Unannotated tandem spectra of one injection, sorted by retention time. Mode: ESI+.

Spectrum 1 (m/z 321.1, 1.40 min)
[103.4]=0.07,[111.1]=0.07,
[145.0]=0.06,[163.0]=1.00,
[181.0]=0.27,[182.0]=0.10,
[241.0]=0.65,[243.0]=0.10,
[243.9]=0.06,[252.0]=0.07,
[259.0]=0.10,[297.1]=0.08,
[318.2]=0.06,[319.2]=0.08

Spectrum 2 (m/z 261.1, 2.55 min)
[97.0]=0.08,[104.0]=0.07,
[146.0]=0.10,[154.0]=0.07,
[160.1]=0.09,[163.0]=0.07,
[178.9]=0.09,[184.0]=0.10,
[193.1]=0.08,[205.1]=0.07,
[208.0]=0.09,[227.0]=0.08,
[261.1]=1.00,[261.2]=0.07

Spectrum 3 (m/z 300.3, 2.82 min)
[140.1]=0.07,[143.1]=0.05,
[151.0]=0.04,[163.0]=0.04,
[220.9]=0.04,[236.2]=0.04,
[239.2]=0.04,[241.0]=0.04,
[263.7]=0.06,[275.2]=0.04,
[292.3]=0.04,[299.9]=0.04,
[300.2]=0.04,[300.3]=1.00

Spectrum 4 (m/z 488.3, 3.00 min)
[229.0]=0.05,[286.8]=0.05,
[348.5]=0.05,[350.0]=0.06,
[360.6]=0.05,[384.9]=0.05,
[396.0]=0.06,[403.4]=0.05,
[412.6]=0.07,[413.2]=0.06,
[413.3]=0.20,[470.3]=0.08,
[474.3]=0.05,[488.3]=1.00

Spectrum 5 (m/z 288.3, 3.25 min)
[113.1]=0.05,[138.1]=0.05,
[144.4]=0.05,[145.0]=0.05,
[191.0]=0.05,[210.0]=0.05,
[217.2]=0.06,[228.6]=0.05,
[253.2]=0.05,[273.2]=0.06,
[276.7]=0.05,[286.3]=0.06,
[286.3]=0.08,[288.3]=1.00

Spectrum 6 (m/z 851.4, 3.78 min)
[271.0]=0.09,[437.2]=1.00,
[438.2]=0.23,[439.2]=0.14,
[440.2]=0.08,[460.9]=0.12,
[541.2]=0.10,[548.7]=0.08,
[557.3]=0.10,[595.1]=0.10,
[656.8]=0.11,[711.9]=0.09,
[731.0]=0.08,[768.2]=0.10

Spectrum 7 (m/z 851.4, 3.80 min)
[153.0]=0.06,[228.0]=0.06,
[288.9]=0.06,[378.0]=0.07,
[416.1]=0.06,[437.2]=1.00,
[438.2]=0.12,[439.2]=0.16,
[492.8]=0.06,[582.9]=0.05,
[678.6]=0.05,[763.9]=0.06,
[768.7]=0.06,[810.0]=0.06

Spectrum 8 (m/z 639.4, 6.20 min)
[74.5]=0.06,[89.3]=0.06,
[130.0]=0.05,[139.2]=0.07,
[159.0]=0.09,[346.2]=0.06,
[351.9]=0.06,[392.8]=0.06,
[417.0]=0.05,[561.9]=0.07,
[581.3]=0.05,[618.4]=0.09,
[619.1]=0.06,[639.4]=1.00

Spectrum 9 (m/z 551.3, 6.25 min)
[113.0]=0.07,[120.0]=0.06,
[126.1]=0.06,[156.1]=0.06,
[183.1]=0.06,[202.1]=0.06,
[231.3]=0.06,[253.0]=0.06,
[422.8]=0.07,[451.2]=0.08,
[465.3]=0.10,[543.8]=0.06,
[549.4]=0.06,[551.4]=1.00

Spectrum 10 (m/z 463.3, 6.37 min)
[105.1]=0.05,[125.1]=0.05,
[186.1]=0.05,[194.9]=0.06,
[196.0]=0.05,[199.1]=0.05,
[268.5]=0.07,[275.8]=0.05,
[333.2]=0.06,[337.2]=0.06,
[377.2]=0.06,[417.7]=0.05,
[419.2]=0.05,[463.3]=1.00

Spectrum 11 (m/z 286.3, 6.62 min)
[47.7]=0.05,[54.9]=0.05,
[75.5]=0.05,[113.1]=0.04,
[150.2]=0.05,[153.1]=0.06,
[180.1]=0.05,[186.2]=0.05,
[250.9]=0.05,[253.1]=0.05,
[268.3]=0.05,[284.3]=0.10,
[284.3]=0.05,[286.3]=1.00

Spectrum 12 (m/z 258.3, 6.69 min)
[70.3]=0.07,[133.1]=0.06,
[158.9]=0.06,[165.2]=0.07,
[166.4]=0.08,[168.0]=0.07,
[181.0]=0.06,[189.2]=0.07,
[219.1]=0.11,[225.1]=0.06,
[225.6]=0.07,[233.2]=0.06,
[251.9]=0.09,[258.3]=1.00

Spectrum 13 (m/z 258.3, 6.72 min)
[86.5]=0.07,[98.1]=0.06,
[125.1]=0.08,[142.1]=0.07,
[189.1]=0.06,[196.4]=0.07,
[198.0]=0.07,[229.1]=0.08,
[233.0]=0.07,[239.2]=0.07,
[256.3]=0.07,[256.3]=0.14,
[258.1]=0.07,[258.3]=1.00

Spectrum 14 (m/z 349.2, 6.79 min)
[103.6]=0.06,[230.1]=0.05,
[255.1]=0.05,[289.0]=0.06,
[299.1]=0.06,[300.9]=0.05,
[302.9]=0.05,[304.3]=0.05,
[307.3]=0.05,[309.2]=0.06,
[330.8]=0.05,[347.2]=0.11,
[347.3]=0.05,[349.2]=1.00

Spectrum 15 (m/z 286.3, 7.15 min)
[113.1]=0.03,[115.1]=0.03,
[175.6]=0.03,[220.9]=0.04,
[223.2]=0.03,[226.2]=0.04,
[248.2]=0.03,[254.0]=0.03,
[256.1]=0.03,[269.0]=0.03,
[283.5]=0.03,[284.3]=0.09,
[284.3]=0.12,[286.3]=1.00

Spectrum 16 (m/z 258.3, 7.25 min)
[100.5]=0.09,[109.1]=0.09,
[125.1]=0.09,[141.9]=0.09,
[161.0]=0.09,[181.1]=0.09,
[197.0]=0.15,[199.9]=0.09,
[207.2]=0.09,[213.5]=0.09,
[217.1]=0.10,[256.3]=0.13,
[256.3]=0.14,[258.3]=1.00

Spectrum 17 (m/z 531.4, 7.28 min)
[136.1]=0.07,[286.9]=0.08,
[368.9]=0.08,[382.8]=0.08,
[434.7]=0.07,[442.5]=0.09,
[475.9]=0.09,[486.4]=0.09,
[499.5]=0.10,[529.3]=0.10,
[529.3]=0.09,[529.8]=0.08,
[531.2]=0.08,[531.4]=1.00

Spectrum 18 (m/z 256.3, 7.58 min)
[101.3]=0.04,[130.1]=0.04,
[144.5]=0.05,[157.1]=0.05,
[182.2]=0.04,[189.1]=0.05,
[189.2]=0.04,[213.1]=0.05,
[214.1]=0.05,[223.0]=0.04,
[240.1]=0.05,[247.1]=0.04,
[256.1]=0.04,[256.3]=1.00

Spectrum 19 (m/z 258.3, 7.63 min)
[69.1]=0.07,[105.1]=0.06,
[111.1]=0.06,[139.1]=0.06,
[179.0]=0.08,[219.1]=0.09,
[219.2]=0.06,[221.5]=0.06,
[224.2]=0.06,[228.2]=0.07,
[237.6]=0.06,[256.1]=0.06,
[256.3]=0.52,[258.3]=1.00

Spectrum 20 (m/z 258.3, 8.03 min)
[83.4]=0.06,[145.1]=0.08,
[147.1]=0.07,[160.2]=0.08,
[189.0]=0.09,[207.2]=0.07,
[213.1]=0.09,[217.1]=0.06,
[219.1]=0.08,[219.9]=0.09,
[224.2]=0.08,[236.2]=0.09,
[256.3]=0.21,[258.3]=1.00

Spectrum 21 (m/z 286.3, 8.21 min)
[99.1]=0.03,[103.8]=0.03,
[133.0]=0.04,[178.8]=0.03,
[220.9]=0.14,[230.8]=0.04,
[240.6]=0.04,[247.0]=0.04,
[253.1]=0.04,[265.2]=0.03,
[268.3]=0.05,[284.3]=0.03,
[284.3]=0.06,[286.3]=1.00

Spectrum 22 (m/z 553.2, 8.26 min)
[216.9]=0.07,[221.9]=0.07,
[352.9]=0.07,[418.9]=0.14,
[419.2]=0.09,[452.8]=0.07,
[486.9]=0.09,[512.1]=0.07,
[548.3]=0.07,[550.0]=0.08,
[551.4]=0.09,[551.5]=0.07,
[552.9]=0.09,[553.3]=1.00

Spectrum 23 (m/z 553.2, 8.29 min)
[193.7]=0.04,[199.1]=0.03,
[337.3]=0.03,[355.2]=0.03,
[392.2]=0.03,[418.9]=0.05,
[443.0]=0.04,[499.1]=0.04,
[510.5]=0.03,[550.2]=0.03,
[550.5]=0.03,[551.3]=0.03,
[553.1]=0.03,[553.3]=1.00

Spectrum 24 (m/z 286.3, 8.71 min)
[52.5]=0.05,[79.0]=0.05,
[89.2]=0.04,[159.1]=0.04,
[178.8]=0.04,[183.7]=0.05,
[240.2]=0.04,[241.5]=0.06,
[243.0]=0.04,[253.1]=0.04,
[268.3]=0.04,[280.2]=0.05,
[284.3]=0.19,[286.3]=1.00

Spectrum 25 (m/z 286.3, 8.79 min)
[73.4]=0.03,[118.5]=0.04,
[120.3]=0.04,[125.1]=0.04,
[144.1]=0.05,[220.9]=0.08,
[240.7]=0.04,[250.4]=0.04,
[261.8]=0.04,[270.3]=0.04,
[284.2]=0.04,[284.3]=0.74,
[286.1]=0.04,[286.3]=1.00

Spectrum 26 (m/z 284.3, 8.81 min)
[58.7]=0.02,[82.7]=0.02,
[110.2]=0.02,[121.1]=0.02,
[126.1]=0.02,[131.3]=0.02,
[213.4]=0.02,[223.0]=0.02,
[255.1]=0.02,[263.9]=0.02,
[267.1]=0.02,[279.4]=0.02,
[282.3]=0.02,[284.3]=1.00

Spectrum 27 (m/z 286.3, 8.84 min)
[63.5]=0.06,[123.1]=0.05,
[174.1]=0.06,[177.0]=0.06,
[207.2]=0.06,[220.9]=0.25,
[240.2]=0.06,[256.9]=0.07,
[268.3]=0.09,[273.3]=0.06,
[283.9]=0.06,[284.3]=0.69,
[284.3]=0.05,[286.3]=1.00

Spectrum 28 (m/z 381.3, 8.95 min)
[109.1]=0.08,[145.9]=0.11,
[159.0]=0.10,[239.8]=0.08,
[256.6]=0.11,[303.2]=0.09,
[343.1]=0.10,[362.8]=0.09,
[370.4]=0.09,[378.8]=0.08,
[379.2]=0.10,[379.2]=0.08,
[381.2]=0.08,[381.3]=1.00

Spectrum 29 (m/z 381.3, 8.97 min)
[109.1]=0.08,[127.1]=0.06,
[237.1]=0.05,[242.9]=0.07,
[243.9]=0.07,[264.0]=0.05,
[314.8]=0.06,[331.2]=0.04,
[340.2]=0.04,[349.2]=0.05,
[361.3]=0.05,[378.3]=0.05,
[381.3]=1.00,[381.5]=0.05

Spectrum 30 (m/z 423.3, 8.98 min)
[106.1]=0.14,[110.5]=0.06,
[122.1]=0.06,[156.1]=0.07,
[220.9]=0.11,[224.1]=0.06,
[241.0]=0.07,[255.7]=0.08,
[266.2]=0.06,[278.4]=0.06,
[288.9]=0.06,[381.3]=0.06,
[385.2]=0.06,[423.3]=1.00

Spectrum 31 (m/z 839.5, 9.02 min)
[227.0]=0.30,[271.0]=0.10,
[295.9]=0.12,[302.1]=0.11,
[362.9]=0.12,[430.9]=0.12,
[566.9]=0.11,[569.9]=0.11,
[583.3]=0.33,[634.9]=0.15,
[689.8]=0.12,[702.9]=0.21,
[837.6]=0.17,[839.5]=1.00

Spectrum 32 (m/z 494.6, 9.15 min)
[159.2]=0.07,[183.1]=0.08,
[220.9]=0.09,[221.1]=0.07,
[227.0]=0.18,[288.9]=0.17,
[289.2]=0.07,[289.9]=0.07,
[356.9]=0.12,[362.9]=0.13,
[450.5]=0.08,[460.3]=0.08,
[471.8]=0.10,[494.6]=1.00

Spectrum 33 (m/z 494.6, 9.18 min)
[139.1]=0.08,[168.6]=0.08,
[184.9]=0.09,[220.9]=0.08,
[226.9]=0.24,[241.1]=0.09,
[270.3]=0.08,[288.9]=0.16,
[347.7]=0.09,[427.0]=0.09,
[451.4]=0.10,[477.3]=0.09,
[492.3]=0.09,[494.6]=1.00

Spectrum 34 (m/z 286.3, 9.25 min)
[47.3]=0.07,[100.1]=0.05,
[125.5]=0.06,[141.5]=0.05,
[220.9]=0.15,[234.2]=0.05,
[244.1]=0.05,[261.8]=0.05,
[265.9]=0.05,[268.3]=0.05,
[271.2]=0.05,[284.2]=0.05,
[284.3]=0.15,[286.3]=1.00

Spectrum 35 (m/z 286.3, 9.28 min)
[82.0]=0.03,[109.1]=0.03,
[151.0]=0.03,[188.9]=0.03,
[205.1]=0.03,[216.9]=0.04,
[220.9]=0.06,[238.9]=0.03,
[251.2]=0.04,[268.3]=0.03,
[284.2]=0.03,[284.3]=0.15,
[286.2]=0.04,[286.3]=1.00

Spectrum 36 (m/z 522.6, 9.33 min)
[145.0]=0.09,[151.0]=0.10,
[270.3]=0.12,[279.1]=0.07,
[288.9]=0.07,[306.9]=0.08,
[385.2]=0.09,[385.9]=0.07,
[457.8]=0.07,[513.8]=0.07,
[519.3]=0.09,[520.6]=0.13,
[522.4]=0.11,[522.6]=1.00

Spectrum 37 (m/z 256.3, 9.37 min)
[64.8]=0.05,[111.1]=0.05,
[123.1]=0.05,[126.1]=0.06,
[170.9]=0.06,[182.8]=0.05,
[184.2]=0.07,[194.2]=0.06,
[206.0]=0.05,[210.9]=0.06,
[231.9]=0.05,[232.0]=0.06,
[239.8]=0.05,[256.3]=1.00

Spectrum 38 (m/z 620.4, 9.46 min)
[177.1]=0.10,[244.2]=0.09,
[302.1]=0.10,[317.2]=0.09,
[472.9]=0.09,[485.0]=0.09,
[485.9]=0.11,[486.9]=0.11,
[606.6]=0.12,[609.4]=0.10,
[617.4]=0.13,[617.9]=0.22,
[618.6]=0.10,[620.4]=1.00

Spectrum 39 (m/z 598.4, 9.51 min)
[159.0]=0.06,[210.1]=0.09,
[226.9]=0.19,[235.1]=0.06,
[271.0]=0.06,[362.9]=0.08,
[430.9]=0.09,[531.4]=0.06,
[595.4]=0.10,[595.9]=0.12,
[596.4]=0.08,[596.4]=0.11,
[596.6]=0.08,[598.4]=1.00

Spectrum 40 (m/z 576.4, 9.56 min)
[188.6]=0.05,[210.1]=0.04,
[227.0]=0.06,[437.2]=0.04,
[442.9]=0.04,[534.3]=0.04,
[565.9]=0.04,[573.3]=0.04,
[573.4]=0.04,[573.8]=0.04,
[573.9]=0.09,[574.4]=0.06,
[576.1]=0.04,[576.4]=1.00

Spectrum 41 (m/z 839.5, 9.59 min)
[115.6]=0.07,[227.0]=0.37,
[313.3]=0.07,[324.0]=0.09,
[362.9]=0.14,[430.9]=0.09,
[566.9]=0.26,[571.1]=0.07,
[583.2]=0.07,[584.3]=0.11,
[585.3]=0.09,[634.9]=0.07,
[839.5]=1.00,[839.6]=0.08

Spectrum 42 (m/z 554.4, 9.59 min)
[127.0]=0.07,[144.9]=0.06,
[151.2]=0.06,[227.0]=0.06,
[254.1]=0.08,[341.3]=0.06,
[352.9]=0.08,[386.7]=0.06,
[546.9]=0.06,[551.4]=0.07,
[551.9]=0.12,[554.4]=1.00,
[554.4]=0.13,[554.6]=0.06

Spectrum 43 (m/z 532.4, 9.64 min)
[71.7]=0.08,[155.2]=0.09,
[156.2]=0.08,[159.1]=0.10,
[226.9]=0.14,[298.2]=0.08,
[331.8]=0.08,[465.2]=0.12,
[493.8]=0.08,[521.4]=0.08,
[529.2]=0.09,[529.4]=0.08,
[530.4]=0.14,[532.4]=1.00

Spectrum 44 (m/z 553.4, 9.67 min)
[197.1]=0.06,[199.1]=0.06,
[221.1]=0.07,[226.2]=0.05,
[243.2]=0.06,[298.7]=0.06,
[367.0]=0.07,[418.9]=0.05,
[518.3]=0.06,[550.6]=0.06,
[551.4]=0.10,[551.4]=0.09,
[551.6]=0.10,[553.4]=1.00

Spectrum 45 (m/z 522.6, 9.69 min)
[134.1]=0.03,[235.1]=0.03,
[270.3]=0.05,[307.4]=0.03,
[359.3]=0.03,[385.2]=0.03,
[399.1]=0.03,[421.9]=0.03,
[423.2]=0.03,[451.2]=0.04,
[456.8]=0.03,[519.2]=0.03,
[520.6]=0.08,[522.6]=1.00

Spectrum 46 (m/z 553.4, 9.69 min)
[243.7]=0.06,[272.2]=0.09,
[273.7]=0.07,[286.3]=0.06,
[318.2]=0.06,[352.9]=0.08,
[424.8]=0.09,[486.9]=0.07,
[542.4]=0.16,[544.4]=0.06,
[549.9]=0.07,[550.6]=0.09,
[551.4]=0.22,[553.4]=1.00

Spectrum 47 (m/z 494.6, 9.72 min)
[109.1]=0.07,[173.1]=0.10,
[227.0]=0.33,[243.3]=0.08,
[281.8]=0.08,[288.9]=0.07,
[314.2]=0.07,[321.9]=0.09,
[378.9]=0.07,[379.8]=0.07,
[425.1]=0.07,[430.9]=0.07,
[479.5]=0.09,[494.6]=1.00

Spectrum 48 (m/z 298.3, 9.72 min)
[78.2]=0.05,[99.3]=0.09,
[142.0]=0.05,[174.0]=0.06,
[184.9]=0.14,[188.8]=0.06,
[195.2]=0.07,[201.2]=0.08,
[237.2]=0.06,[282.9]=0.05,
[298.3]=1.00

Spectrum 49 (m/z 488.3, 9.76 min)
[167.9]=0.04,[177.1]=0.04,
[216.9]=0.04,[219.1]=0.04,
[320.7]=0.04,[337.2]=0.04,
[477.8]=0.06,[485.1]=0.05,
[485.2]=0.04,[485.3]=0.07,
[485.3]=0.09,[486.3]=0.08,
[486.3]=0.05,[488.3]=1.00

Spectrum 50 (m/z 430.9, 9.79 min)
[92.0]=0.06,[121.0]=0.07,
[159.0]=0.14,[213.3]=0.08,
[224.9]=0.07,[227.0]=1.00,
[228.0]=0.09,[229.7]=0.06,
[288.9]=0.07,[294.9]=0.10,
[311.3]=0.08,[373.5]=0.07,
[374.8]=0.08,[429.3]=0.08

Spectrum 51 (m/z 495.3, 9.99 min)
[210.1]=0.01,[227.0]=0.06,
[289.9]=0.01,[294.9]=0.01,
[362.9]=0.03,[374.3]=0.01,
[376.7]=0.01,[430.9]=0.01,
[463.3]=0.01,[482.2]=0.01,
[493.3]=0.01,[495.2]=0.01,
[495.3]=1.00,[495.6]=0.13

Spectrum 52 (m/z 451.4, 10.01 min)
[51.2]=0.04,[184.1]=0.04,
[203.9]=0.05,[220.9]=0.04,
[247.2]=0.04,[315.0]=0.04,
[335.2]=0.05,[342.2]=0.04,
[371.3]=0.05,[409.4]=0.04,
[413.0]=0.04,[413.3]=0.06,
[449.2]=0.04,[451.4]=1.00

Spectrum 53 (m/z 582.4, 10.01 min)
[56.6]=0.05,[134.0]=0.08,
[226.9]=0.09,[241.2]=0.05,
[255.2]=0.05,[370.3]=0.05,
[448.9]=0.06,[492.5]=0.06,
[513.2]=0.05,[548.8]=0.05,
[580.4]=0.10,[582.1]=0.05,
[582.4]=1.00,[582.5]=0.07

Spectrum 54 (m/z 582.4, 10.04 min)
[116.1]=0.05,[156.1]=0.05,
[159.0]=0.06,[227.0]=0.09,
[306.9]=0.06,[330.9]=0.04,
[481.3]=0.04,[536.6]=0.05,
[539.4]=0.06,[551.4]=0.05,
[579.6]=0.04,[580.6]=0.05,
[582.2]=0.04,[582.4]=1.00

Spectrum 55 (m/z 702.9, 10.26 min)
[137.1]=0.10,[159.0]=0.28,
[227.0]=0.65,[228.0]=0.16,
[294.9]=0.15,[320.9]=0.10,
[362.9]=0.54,[430.9]=1.00,
[431.0]=0.15,[431.9]=0.15,
[498.9]=0.26,[566.9]=0.31,
[567.0]=0.10,[702.9]=0.15

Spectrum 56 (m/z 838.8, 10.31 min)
[227.0]=1.00,[246.0]=0.19,
[362.9]=0.39,[422.9]=0.15,
[430.9]=0.52,[442.9]=0.16,
[466.2]=0.15,[498.9]=0.23,
[566.9]=0.32,[634.9]=0.21,
[702.9]=0.94,[703.9]=0.33,
[838.6]=0.18,[838.8]=0.33

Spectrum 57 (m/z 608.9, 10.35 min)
[133.0]=0.69,[201.0]=0.85,
[226.9]=1.00,[227.0]=0.58,
[243.2]=0.59,[336.9]=0.91,
[362.9]=0.56,[514.4]=0.71,
[538.8]=0.58,[542.3]=0.74,
[576.9]=0.58,[600.5]=0.64,
[608.9]=0.60,[609.0]=0.62

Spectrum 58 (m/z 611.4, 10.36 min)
[159.0]=0.05,[227.0]=0.13,
[272.2]=0.07,[406.8]=0.05,
[407.0]=0.05,[445.9]=0.06,
[525.4]=0.05,[555.6]=0.05,
[577.4]=0.06,[608.9]=0.09,
[609.3]=0.05,[609.4]=0.08,
[609.4]=0.05,[611.4]=1.00

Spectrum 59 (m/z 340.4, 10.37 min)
[156.0]=0.07,[156.2]=0.07,
[176.2]=0.07,[198.2]=0.08,
[284.3]=0.07,[301.9]=0.09,
[303.3]=0.06,[321.2]=0.07,
[321.3]=0.08,[338.2]=0.06,
[338.3]=0.04,[340.2]=0.09,
[340.4]=1.00,[340.7]=0.07

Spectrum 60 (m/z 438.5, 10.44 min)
[106.3]=0.01,[186.9]=0.01,
[226.9]=0.02,[260.9]=0.02,
[306.9]=0.01,[371.2]=0.04,
[422.3]=0.02,[422.9]=0.02,
[435.3]=0.02,[436.2]=0.01,
[436.3]=0.03,[438.3]=0.03,
[438.5]=1.00,[438.8]=0.02

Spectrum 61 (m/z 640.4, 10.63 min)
[173.2]=0.03,[214.2]=0.04,
[227.0]=0.06,[284.3]=0.03,
[306.9]=0.03,[362.9]=0.04,
[507.1]=0.05,[638.0]=0.07,
[638.5]=0.06,[638.6]=0.03,
[640.3]=0.04,[640.4]=1.00,
[640.5]=0.04,[640.6]=0.03

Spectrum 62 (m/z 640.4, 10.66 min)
[157.1]=0.02,[159.0]=0.05,
[227.0]=0.07,[273.0]=0.02,
[328.7]=0.03,[388.3]=0.02,
[394.8]=0.03,[435.0]=0.02,
[540.6]=0.02,[605.1]=0.03,
[611.4]=0.04,[637.9]=0.04,
[638.9]=0.03,[640.4]=1.00

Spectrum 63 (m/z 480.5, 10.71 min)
[159.0]=0.04,[199.5]=0.05,
[227.0]=0.10,[256.3]=0.08,
[257.3]=0.07,[264.9]=0.04,
[276.9]=0.04,[315.2]=0.04,
[411.1]=0.05,[435.1]=0.04,
[440.9]=0.04,[441.3]=0.08,
[442.3]=0.05,[480.5]=1.00

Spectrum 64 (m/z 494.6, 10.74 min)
[159.0]=0.06,[227.0]=0.13,
[242.3]=0.03,[270.3]=0.05,
[271.3]=0.03,[382.1]=0.03,
[427.4]=0.03,[450.2]=0.03,
[462.3]=0.03,[489.5]=0.03,
[491.3]=0.03,[492.3]=0.03,
[492.4]=0.03,[494.6]=1.00

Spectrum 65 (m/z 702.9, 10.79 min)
[91.0]=0.10,[159.0]=0.36,
[227.0]=1.00,[269.6]=0.09,
[294.9]=0.14,[362.9]=0.12,
[393.3]=0.09,[430.9]=0.43,
[432.9]=0.09,[438.2]=0.09,
[459.3]=0.09,[498.9]=0.15,
[566.9]=0.18,[633.1]=0.09

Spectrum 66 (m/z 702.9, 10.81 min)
[123.1]=0.12,[138.7]=0.14,
[159.0]=0.31,[227.0]=1.00,
[294.9]=0.17,[295.9]=0.13,
[359.3]=0.13,[362.9]=0.31,
[430.9]=0.90,[431.9]=0.16,
[439.5]=0.12,[474.4]=0.11,
[498.9]=0.31,[542.7]=0.10

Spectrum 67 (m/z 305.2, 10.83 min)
[46.9]=0.07,[104.0]=0.07,
[119.1]=0.08,[209.1]=0.06,
[235.1]=0.06,[260.9]=0.06,
[302.3]=0.06,[303.1]=0.09,
[303.2]=0.11,[303.2]=0.12,
[305.2]=1.00

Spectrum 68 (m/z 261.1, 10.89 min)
[72.6]=0.11,[103.5]=0.07,
[147.6]=0.09,[155.2]=0.09,
[181.0]=0.09,[201.4]=0.06,
[218.9]=0.06,[235.1]=0.07,
[259.3]=0.13,[261.0]=0.06,
[261.1]=1.00

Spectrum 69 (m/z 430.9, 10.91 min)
[57.1]=0.07,[83.9]=0.08,
[91.0]=0.11,[96.8]=0.08,
[138.8]=0.11,[159.0]=0.32,
[186.7]=0.09,[227.0]=1.00,
[228.0]=0.13,[229.0]=0.15,
[252.9]=0.08,[311.3]=0.10,
[428.3]=0.07,[429.3]=0.09

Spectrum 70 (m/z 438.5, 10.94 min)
[192.5]=0.02,[205.1]=0.02,
[226.9]=0.03,[235.5]=0.02,
[273.9]=0.02,[320.9]=0.02,
[371.2]=0.07,[372.2]=0.03,
[435.2]=0.03,[438.2]=0.03,
[438.3]=0.04,[438.5]=0.03,
[438.5]=1.00,[438.8]=0.02

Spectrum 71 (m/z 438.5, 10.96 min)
[148.5]=0.02,[174.9]=0.02,
[184.9]=0.02,[186.9]=0.02,
[240.3]=0.02,[254.9]=0.02,
[301.2]=0.03,[371.2]=0.10,
[416.3]=0.02,[436.8]=0.02,
[438.2]=0.03,[438.3]=0.02,
[438.5]=1.00,[438.8]=0.03

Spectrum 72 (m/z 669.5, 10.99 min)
[226.9]=0.08,[229.0]=0.02,
[352.3]=0.02,[362.9]=0.09,
[430.9]=0.03,[498.9]=0.03,
[603.1]=0.02,[619.8]=0.03,
[666.7]=0.02,[666.9]=0.03,
[667.0]=0.06,[667.4]=0.03,
[667.5]=0.03,[669.5]=1.00

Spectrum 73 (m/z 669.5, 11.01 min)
[159.0]=0.04,[227.0]=0.10,
[228.0]=0.05,[258.9]=0.02,
[283.3]=0.04,[362.9]=0.10,
[430.9]=0.12,[568.3]=0.02,
[667.0]=0.04,[667.5]=0.03,
[667.7]=0.02,[669.1]=0.02,
[669.5]=1.00,[669.6]=0.03

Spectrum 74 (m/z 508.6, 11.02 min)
[129.0]=0.07,[135.0]=0.09,
[301.8]=0.07,[305.9]=0.08,
[359.1]=0.07,[371.2]=0.07,
[373.2]=0.07,[439.1]=0.11,
[441.8]=0.07,[475.3]=0.07,
[493.3]=0.07,[504.2]=0.09,
[505.5]=0.08,[508.6]=1.00

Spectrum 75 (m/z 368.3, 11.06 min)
[184.9]=0.26,[205.0]=0.09,
[227.1]=0.09,[252.9]=0.14,
[253.9]=0.08,[282.3]=0.90,
[283.3]=0.21,[298.3]=0.08,
[308.3]=0.15,[326.3]=0.82,
[327.3]=0.10,[366.2]=0.08,
[368.4]=1.00,[368.4]=0.57

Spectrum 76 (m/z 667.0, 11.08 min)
[130.0]=0.18,[130.2]=0.22,
[159.0]=0.40,[214.2]=0.19,
[227.0]=1.00,[244.0]=0.20,
[362.9]=0.29,[363.9]=0.24,
[430.9]=0.30,[460.9]=0.18,
[642.8]=0.24,[663.5]=0.27,
[666.7]=0.21,[667.0]=0.22

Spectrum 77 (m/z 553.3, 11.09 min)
[188.1]=0.05,[352.4]=0.04,
[368.2]=0.04,[425.3]=0.05,
[441.2]=0.06,[464.5]=0.04,
[465.5]=0.04,[497.3]=1.00,
[498.3]=0.17,[531.7]=0.05,
[550.6]=0.15,[551.3]=0.04,
[551.6]=0.16,[553.4]=0.06

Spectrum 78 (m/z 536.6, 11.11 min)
[128.1]=0.07,[228.3]=0.08,
[254.3]=0.07,[265.0]=0.07,
[282.3]=0.09,[284.3]=0.14,
[299.3]=0.07,[311.3]=0.07,
[371.1]=0.07,[403.1]=0.07,
[481.3]=0.07,[533.3]=0.08,
[536.6]=1.00,[536.7]=0.07

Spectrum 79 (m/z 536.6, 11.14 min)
[200.9]=0.05,[227.0]=0.05,
[284.3]=0.07,[300.3]=0.04,
[312.3]=0.05,[318.8]=0.04,
[404.8]=0.04,[417.2]=0.04,
[430.9]=0.04,[453.8]=0.04,
[471.8]=0.04,[533.8]=0.06,
[534.8]=0.05,[536.6]=1.00

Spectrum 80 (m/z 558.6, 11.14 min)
[159.0]=0.12,[218.1]=0.07,
[252.9]=0.08,[301.2]=0.08,
[352.9]=0.08,[355.1]=0.09,
[419.8]=0.08,[466.5]=0.09,
[503.5]=0.08,[516.5]=0.07,
[519.4]=0.09,[555.9]=0.10,
[556.6]=0.08,[558.6]=1.00

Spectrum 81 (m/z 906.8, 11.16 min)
[159.0]=0.26,[227.0]=1.00,
[362.9]=0.25,[430.9]=0.18,
[522.6]=0.12,[538.3]=0.16,
[566.9]=0.24,[567.9]=0.13,
[634.9]=0.50,[702.9]=0.19,
[770.9]=0.18,[903.6]=0.24,
[904.6]=0.24,[906.6]=0.15

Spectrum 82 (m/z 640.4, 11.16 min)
[159.0]=0.15,[174.9]=0.10,
[227.0]=0.41,[233.0]=0.10,
[242.9]=0.15,[311.3]=0.11,
[364.9]=0.11,[372.3]=0.11,
[438.2]=0.11,[472.9]=0.11,
[606.4]=0.10,[637.3]=0.13,
[638.5]=0.14,[640.4]=1.00

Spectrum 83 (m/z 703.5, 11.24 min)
[159.0]=0.16,[227.0]=0.37,
[362.9]=0.24,[430.9]=0.91,
[498.9]=0.13,[566.9]=0.08,
[591.4]=0.10,[592.4]=0.07,
[669.5]=0.05,[670.0]=0.05,
[699.5]=0.05,[700.0]=0.06,
[701.4]=0.06,[703.5]=1.00

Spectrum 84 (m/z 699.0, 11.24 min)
[159.0]=0.16,[227.0]=0.82,
[294.9]=0.14,[311.3]=0.15,
[362.9]=0.22,[430.9]=1.00,
[532.9]=0.11,[566.9]=0.34,
[591.4]=0.13,[619.0]=0.10,
[634.9]=0.14,[696.7]=0.12,
[698.6]=0.18,[699.0]=0.48

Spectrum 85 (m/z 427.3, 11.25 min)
[71.8]=0.08,[101.9]=0.09,
[157.8]=0.11,[159.0]=0.08,
[215.1]=0.09,[216.0]=0.09,
[227.0]=1.00,[227.0]=0.11,
[289.1]=0.07,[294.9]=0.11,
[357.2]=0.12,[425.3]=0.08,
[425.4]=0.09,[427.3]=0.28

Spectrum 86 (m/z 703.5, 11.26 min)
[159.0]=0.08,[227.0]=0.27,
[362.9]=0.09,[430.9]=0.49,
[431.9]=0.04,[498.9]=0.11,
[566.9]=0.10,[591.4]=0.14,
[592.4]=0.08,[635.9]=0.05,
[669.5]=0.04,[699.5]=0.05,
[700.0]=0.09,[703.5]=1.00

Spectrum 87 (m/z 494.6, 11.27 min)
[99.3]=0.04,[159.0]=0.04,
[227.0]=0.28,[244.0]=0.04,
[270.3]=0.03,[284.3]=0.03,
[309.8]=0.03,[447.1]=0.04,
[448.3]=0.04,[448.9]=0.03,
[450.8]=0.03,[492.3]=0.03,
[494.6]=1.00,[494.7]=0.04

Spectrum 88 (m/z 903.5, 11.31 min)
[227.0]=0.56,[362.9]=0.12,
[503.2]=0.11,[538.3]=0.27,
[539.3]=0.14,[565.2]=0.18,
[566.2]=0.13,[607.3]=0.13,
[625.3]=0.24,[626.3]=0.11,
[634.9]=0.24,[702.9]=0.28,
[770.9]=0.17,[903.6]=1.00

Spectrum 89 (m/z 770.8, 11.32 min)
[159.0]=0.19,[219.9]=0.09,
[227.0]=1.00,[235.7]=0.12,
[301.2]=0.10,[362.9]=0.20,
[430.9]=0.18,[498.9]=0.34,
[566.9]=0.33,[634.9]=0.10,
[635.9]=0.13,[669.5]=0.10,
[702.9]=0.13,[703.5]=0.16

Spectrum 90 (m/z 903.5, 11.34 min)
[227.0]=0.41,[362.9]=0.13,
[498.9]=0.14,[537.2]=0.16,
[538.3]=0.16,[539.3]=0.13,
[565.2]=0.13,[566.2]=0.14,
[607.2]=0.13,[625.3]=0.36,
[634.9]=0.18,[702.9]=0.13,
[770.9]=0.13,[903.6]=1.00

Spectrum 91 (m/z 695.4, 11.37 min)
[144.9]=0.35,[181.1]=0.38,
[226.9]=0.59,[286.3]=0.35,
[301.2]=0.71,[312.3]=0.53,
[349.2]=0.36,[584.3]=0.40,
[627.5]=1.00,[628.6]=0.41,
[665.5]=0.40,[691.8]=0.43,
[695.4]=0.85,[695.7]=0.35

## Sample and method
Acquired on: maXis
Method: LC-ESI-qToF MS/MS, maXis
Run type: blank
Title: Cyanobacteria
